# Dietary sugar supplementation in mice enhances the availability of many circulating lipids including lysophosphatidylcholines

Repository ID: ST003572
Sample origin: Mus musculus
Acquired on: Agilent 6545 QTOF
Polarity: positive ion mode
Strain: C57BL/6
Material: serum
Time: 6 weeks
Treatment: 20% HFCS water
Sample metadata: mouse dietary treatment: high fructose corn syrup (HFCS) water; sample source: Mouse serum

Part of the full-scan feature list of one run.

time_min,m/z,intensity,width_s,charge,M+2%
1.43,291.1,1.9e3,4,-,-
1.43,230.1,1.8e3,5,-,-
1.43,453.2,1.2e3,4,-,-
1.43,170.1,9.0e2,7,-,-
1.43,374.2,6.7e2,6,-,-
1.43,252.1,5.7e2,10,-,-
1.43,330.2,5.2e2,3,-,-
1.43,578.4,3.8e2,3,-,-
1.44,216.1,1.8e3,3,-,-
1.44,155.1,1.6e3,3,-,-
1.44,236.2,1.3e3,2,-,-
1.44,156.1,9.9e2,3,-,-
1.44,271.0,8.5e2,3,-,-
1.44,497.2,7.1e2,4,-,-
1.44,363.2,5.2e2,4,-,-
1.44,541.3,4.9e2,3,-,-
1.44,407.2,4.4e2,2,-,-
1.44,377.2,3.6e2,3,-,-
1.44,304.1,3.5e2,3,-,-
1.44,184.2,3.5e2,5,-,-
1.45,409.2,2.2e3,3,1,-
1.45,177.1,2.1e3,6,-,-
1.45,245.1,1.8e3,3,1,-
1.45,446.3,7.4e2,7,-,-
1.45,333.2,6.8e2,3,-,-
1.45,416.2,6.2e2,13,-,-
1.45,172.1,6.2e2,8,-,-
1.45,534.3,4.9e2,3,-,-
1.45,232.1,4.4e2,10,-,-
1.45,186.1,4.2e2,10,-,-
1.45,164.1,4.0e2,10,-,-
1.46,190.1,2.1e3,3,-,-
1.46,185.1,1.4e3,4,-,-
1.46,402.3,1.2e3,5,-,-
1.46,169.1,9.9e2,5,-,-
1.46,319.2,9.0e2,6,-,-
1.46,220.1,6.8e2,9,-,-
1.46,490.3,5.4e2,7,-,-
1.46,386.2,4.9e2,5,-,-
1.46,230.2,4.5e2,9,-,-
